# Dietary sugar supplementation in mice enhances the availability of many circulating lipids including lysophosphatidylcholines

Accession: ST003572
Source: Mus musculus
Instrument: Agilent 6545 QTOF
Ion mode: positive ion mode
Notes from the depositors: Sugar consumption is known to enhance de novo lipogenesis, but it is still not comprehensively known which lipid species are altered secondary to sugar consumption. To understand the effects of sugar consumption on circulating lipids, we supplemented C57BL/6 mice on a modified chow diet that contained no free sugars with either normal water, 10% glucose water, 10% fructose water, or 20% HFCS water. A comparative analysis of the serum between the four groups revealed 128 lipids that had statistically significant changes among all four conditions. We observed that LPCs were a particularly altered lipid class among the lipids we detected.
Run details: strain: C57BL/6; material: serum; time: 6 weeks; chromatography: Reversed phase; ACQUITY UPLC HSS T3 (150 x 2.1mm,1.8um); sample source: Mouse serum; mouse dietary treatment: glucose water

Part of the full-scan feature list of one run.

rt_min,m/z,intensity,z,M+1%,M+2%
17.13,385.3,1.3e3,-,-,-
17.13,798.6,1.0e3,1,44,-
17.13,1032.5,9.3e2,1,59,-
17.13,1273.9,6.6e2,1,59,-
17.13,1273.4,5.9e2,1,105,-
17.13,846.1,4.8e2,-,-,-
17.13,875.6,2.9e2,-,-,-
17.13,1690.2,5.5e2,1,130,-
17.14,845.6,3.8e2,-,-,-
17.15,820.6,8.7e2,1,80,-
17.16,386.3,4.3e2,-,-,-
17.16,755.6,3.1e2,-,-,-
17.17,744.6,7.1e2,-,-,-
17.18,860.6,1.3e3,1,58,-
17.18,875.6,3.2e2,-,-,-
17.19,993.6,3.6e2,-,-,-
17.19,882.6,3.1e2,-,-,-
17.20,914.5,9.2e2,1,64,-
17.20,440.4,3.3e2,-,-,-
17.20,864.5,2.7e2,-,-,-
17.21,746.5,1.7e3,1,51,-
17.21,660.5,4.6e2,-,-,-
17.22,665.6,5.5e2,-,-,-
17.22,821.6,4.9e2,-,-,-
17.22,737.6,4.8e2,-,-,-
17.22,893.7,2.7e2,-,-,-
17.22,220.9,4.1e2,-,-,-
17.22,484.4,3.9e2,-,-,-
17.22,716.4,3.4e2,-,-,-
17.22,501.4,3.1e2,-,-,-
17.23,824.5,5.7e2,-,-,-
17.23,992.6,5.1e2,-,-,-
17.23,547.4,5.1e2,-,-,-
17.24,744.6,1.5e3,-,-,-
17.24,746.6,3.1e2,-,-,-
17.25,708.5,5.2e2,-,-,-
17.25,346.3,5.0e2,-,-,-
17.25,242.9,4.7e2,-,-,-
17.25,678.5,2.7e2,-,-,-
17.26,634.5,4.7e2,-,-,-
17.27,744.6,1.6e3,1,46,-
17.27,694.5,7.5e2,1,55,-
17.28,766.6,4.6e2,-,-,-
17.29,751.5,9.7e2,-,-,-
17.29,650.6,3.8e2,-,-,-
17.30,819.6,1.0e3,-,-,-
17.30,818.6,6.7e2,-,-,-
17.30,1616.2,3.5e2,-,-,-
17.31,908.5,2.6e2,-,-,-
17.32,582.5,7.6e2,1,56,-
17.32,820.1,7.3e2,-,-,-
17.32,936.6,3.5e2,-,-,-
17.32,1200.4,5.4e2,-,-,-
17.33,840.5,1.7e3,1,50,-
17.33,790.6,3.6e2,-,-,-
17.34,1261.8,5.7e2,-,-,-
17.34,1199.9,4.8e2,-,-,-
17.34,819.6,4.1e2,-,-,-
17.34,1199.4,4.0e2,-,-,-
17.34,1205.8,4.0e2,-,-,-
17.34,1192.8,3.9e2,-,-,-
17.35,918.6,9.5e2,1,54,-
17.35,770.6,8.6e2,-,-,-
17.35,1196.9,6.5e2,1,50,-
17.35,1192.3,5.4e2,1,56,-
17.35,881.5,5.0e2,-,-,-
17.35,1595.2,4.9e2,-,-,-
17.35,893.0,4.1e2,-,-,-
17.35,845.5,3.3e2,-,-,-
17.36,1151.4,4.6e2,-,-,-
17.36,752.6,3.8e2,-,-,-
17.36,1273.3,3.5e2,-,-,-
17.36,788.5,3.4e2,-,-,-
17.36,880.5,3.0e2,-,-,-
17.36,780.1,2.9e2,-,-,-
17.37,958.5,1.5e3,1,56,18
17.37,184.1,1.1e3,-,-,-
17.37,980.5,9.1e2,1,61,-
17.37,804.6,8.5e2,1,50,-
17.37,842.5,7.7e2,1,54,-
17.37,1151.9,7.7e2,-,-,-
17.37,1152.4,6.4e2,-,-,-
17.37,1196.4,5.1e2,1,109,-
17.37,1204.8,4.7e2,-,-,-
17.37,769.6,4.1e2,-,-,-
17.37,861.7,2.8e2,-,-,-
17.37,784.1,1.0e3,-,-,-
17.37,1542.6,9.2e2,1,58,-
17.37,852.6,8.0e2,-,-,-
17.37,798.6,7.7e2,1,51,-
17.37,726.5,6.4e2,1,41,-
17.37,1191.8,4.9e2,-,-,-
17.37,1002.5,4.1e2,-,-,-
17.37,1262.3,4.1e2,-,-,-
17.37,817.1,3.9e2,-,-,-
17.37,882.0,3.8e2,-,-,-
17.37,1272.8,3.6e2,-,-,-
17.37,814.1,3.2e2,-,-,-
17.37,1611.1,2.7e2,-,-,-
17.37,882.5,2.6e2,-,-,-
17.38,673.5,7.0e2,-,-,-
17.38,1205.3,6.1e2,1,60,-
17.38,687.6,4.5e2,-,-,-
17.38,1261.3,3.0e2,-,-,-
17.39,813.6,1.0e3,-,-,-
17.39,844.5,4.9e2,-,-,-
17.39,700.5,4.5e2,-,-,-
17.39,779.6,3.1e2,-,-,-
17.40,1610.1,3.0e2,-,-,-
17.41,1187.4,1.2e3,-,-,-
17.41,674.5,3.8e2,-,-,-
17.41,1176.9,3.7e2,-,-,-
17.41,1567.2,2.9e2,-,-,-
17.42,1568.2,6.2e2,1,56,-
17.42,757.6,5.8e2,1,52,-
17.42,1567.7,4.7e2,1,70,-
17.42,716.4,4.2e2,-,-,-
17.42,891.5,3.6e2,-,-,-
17.42,805.6,3.1e2,-,-,-
17.43,792.6,1.5e3,1,51,-
17.43,1188.4,1.3e3,-,-,-
17.43,796.6,1.3e3,-,-,-
17.43,797.1,1.1e3,-,-,-
17.43,1221.9,4.0e2,-,-,-
17.43,814.5,4.0e2,-,-,-
17.43,1230.4,3.3e2,-,-,-
17.43,704.5,2.9e2,-,-,-
17.44,1592.2,1.7e3,1,95,-
17.44,1592.7,4.1e2,1,72,-
17.44,1255.9,3.5e2,-,-,-
17.45,1617.7,3.8e2,1,78,-
17.46,1212.9,1.6e3,1,44,-
17.46,1213.4,1.2e3,1,37,-
17.46,797.6,7.1e2,-,-,-
17.46,1200.9,4.0e2,1,73,-
17.46,796.1,3.6e2,-,-,-
17.46,1255.4,3.1e2,-,-,-
17.47,917.6,1.2e3,-,-,-
17.47,1238.4,8.8e2,-,-,-
17.47,1237.4,6.6e2,-,-,-
17.47,1618.2,6.1e2,-,-,-
17.47,876.6,4.9e2,-,-,-
17.47,902.6,4.0e2,-,-,-
17.47,1546.2,3.6e2,1,98,-
17.47,1189.4,3.1e2,-,-,-
17.47,1596.2,6.6e2,1,74,-
17.47,1009.6,4.6e2,-,-,-
17.48,1642.2,1.0e3,1,96,-
17.48,1212.4,1.0e3,-,-,-
17.48,1237.9,9.8e2,1,50,-
17.48,822.1,9.3e2,-,-,-
17.48,890.5,8.1e2,-,-,-
17.48,530.4,8.0e2,-,-,-
17.48,1225.9,5.7e2,-,-,-
17.48,1030.5,5.1e2,-,-,-
17.48,752.6,4.6e2,-,-,-
17.49,550.6,1.5e3,1,34,-
17.49,901.6,1.4e3,-,-,-
17.49,821.6,1.1e3,1,58,-
17.49,820.6,7.8e2,-,-,-
17.49,1226.4,4.8e2,-,-,-
17.49,1619.2,4.5e2,-,-,-
17.49,673.6,4.1e2,-,-,-
17.49,1201.4,3.9e2,-,-,-
17.49,742.0,3.6e2,-,-,-
17.49,908.6,3.0e2,-,-,-
17.50,1180.7,4.2e2,-,-,-
17.50,936.6,3.2e2,-,-,-
17.50,810.1,2.9e2,-,-,-
17.51,1169.2,4.7e2,-,-,-
17.51,868.7,1.0e3,1,61,-
17.51,854.6,7.7e2,1,53,-
17.52,1008.5,7.0e2,-,-,-
17.52,1168.7,4.4e2,-,-,-
17.52,1179.7,4.4e2,-,-,-
17.52,968.6,3.3e2,-,-,-
17.53,1180.2,5.8e2,-,-,-
17.53,775.4,4.6e2,-,-,-
17.55,858.6,1.3e3,1,41,-
17.55,838.6,1.1e3,-,-,-
17.55,1458.9,5.4e2,-,-,-
17.56,1456.9,1.7e3,-,-,-
17.56,1478.9,1.3e3,1,81,-
17.56,1167.7,3.6e2,-,-,-
17.56,774.9,4.7e2,-,-,-
17.58,1457.9,1.2e3,-,-,-
17.58,594.5,3.4e2,-,-,-
17.59,492.4,6.8e2,-,-,-
17.59,761.9,4.3e2,-,-,-
17.60,704.5,3.1e2,-,-,-
17.60,733.6,3.1e2,-,-,-
17.61,821.1,1.3e3,-,-,-
17.61,796.1,7.1e2,-,-,-
17.62,820.6,1.2e3,-,-,-
17.63,767.6,4.7e2,-,-,-
17.63,718.5,4.2e2,-,-,-
17.63,1547.2,3.2e2,-,-,-
17.64,710.6,9.6e2,1,56,-
17.64,429.4,3.9e2,-,-,-
17.64,815.7,3.3e2,-,-,-
